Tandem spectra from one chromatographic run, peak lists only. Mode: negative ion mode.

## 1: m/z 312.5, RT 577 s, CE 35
mz           RA
140.3        10
160.4        13
166.5        10
168.6        16
178.3        14
178.9        2
180.2        12
188.4        18
192.2        1
198.5        12
201.9        3
206.2        7
208.4        13
213.8        8
216.3        15
223.2        1
228.4        9
242.0        3
244.3        26
252.4        17
262.2        2
263.7        10
265.8        3
272.5        32
276.3        14
292.4        15
312.4        100

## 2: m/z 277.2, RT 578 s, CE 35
mz           RA
124.4        7
128.4        5
165.0        5
172.5        10
178.3        8
188.5        11
192.2        100
193.2        9
210.2        3
212.4        24
213.3        4
216.2        17
217.4        7
228.5        24
232.5        26
234.3        6
236.3        20
256.3        49
258.3        10

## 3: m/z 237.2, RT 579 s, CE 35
mz           RA
120.3        5
128.4        4
132.3        21
148.2        6
152.3        35
168.3        8
170.3        5
172.4        7
176.5        15
188.4        11
192.4        14
196.5        15
200.6        3
208.4        7
216.4        100
218.3        11
237.5        5

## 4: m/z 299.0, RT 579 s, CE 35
mz           RA
146.2        4
150.2        4
154.3        29
166.3        5
186.2        5
194.3        8
196.4        96
214.4        4
230.3        5
232.2        8
234.2        3
238.4        100
239.7        3
258.5        8
278.3        20
280.4        6
299.2        12

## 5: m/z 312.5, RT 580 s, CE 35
mz           RA
138.5        5
140.2        8
207.2        5
228.4        3
230.2        5
232.2        8
244.8        6
272.4        15
292.2        9
292.8        4
294.4        4
311.0        8
312.4        100

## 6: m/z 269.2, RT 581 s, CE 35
mz           RA
116.2        9
132.3        23
162.2        20
164.4        47
180.3        14
182.3        23
184.3        21
184.9        4
188.4        15
198.8        20
204.5        12
208.2        14
220.3        35
224.3        21
228.4        64
240.4        11
248.3        100
269.6        15

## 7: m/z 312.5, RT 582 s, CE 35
mz           RA
138.1        5
180.2        8
188.5        14
196.4        8
204.5        18
206.5        9
208.3        22
212.5        6
226.3        5
228.3        6
238.7        6
248.4        19
252.3        7
263.7        11
268.2        11
272.3        29
273.3        3
274.2        4
276.2        24
292.4        29
294.2        3
312.5        100

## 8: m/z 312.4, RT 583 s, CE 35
mz           RA
138.4        38
167.2        8
175.0        9
206.4        18
208.4        26
232.6        13
244.5        12
248.4        19
252.1        22
263.7        12
272.3        47
276.1        15
292.4        91
312.5        100

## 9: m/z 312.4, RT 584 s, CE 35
mz           RA
120.1        8
130.4        14
138.2        100
144.5        9
160.3        22
162.1        7
164.4        8
178.4        13
180.2        14
182.4        14
183.2        69
195.7        9
196.4        9
198.2        15
201.2        14
204.4        10
206.2        13
224.0        8
231.3        9
244.5        26
263.6        31
264.3        29
266.3        14
272.2        27
276.3        13
292.6        14
294.2        14
312.4        72

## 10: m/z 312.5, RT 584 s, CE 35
mz           RA
112.1        2
168.4        5
178.3        8
180.3        3
188.0        1
188.8        2
204.5        4
206.6        5
208.5        3
224.3        2
228.1        1
228.6        2
230.6        4
232.2        4
239.9        2
244.3        15
246.5        3
248.3        3
252.4        2
263.7        4
272.3        19
273.4        5
274.5        3
275.7        1
276.3        1
292.3        17
294.3        4
312.4        100

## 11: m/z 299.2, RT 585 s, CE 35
mz           RA
134.5        4
136.3        4
150.2        9
154.3        40
155.2        4
168.3        4
175.6        4
194.5        9
196.4        100
210.2        6
211.1        4
214.3        13
218.4        10
230.2        7
232.2        5
238.4        88
252.4        6
258.4        7
278.4        12
299.5        6

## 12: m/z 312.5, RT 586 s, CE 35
mz           RA
138.3        6
160.8        10
188.1        7
208.2        6
244.4        7
276.3        3
284.6        13
292.4        17
312.5        100

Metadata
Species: Mus musculus
Acquired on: ABI Sciex 5500 QTrap
Study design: Lipidomics of mouse embryonic lenses at E18.5 comparing Gpx4 knockout with wild type to test how GPX4 loss affects phospholipids and oxidized phospholipids. Four pooled lens samples per genotype were each acquired with three scan types.
Material: embryonic eye lens
Time: embryonic day 18.5
Genotype: wild type
Method: EMS with IDA, negative mode, C18
Run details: sample source: Eye lens tissue
Study: Deficiency in glutathione peroxidase 4 (GPX4) results in abnormal lens development and newborn cataract
Accession: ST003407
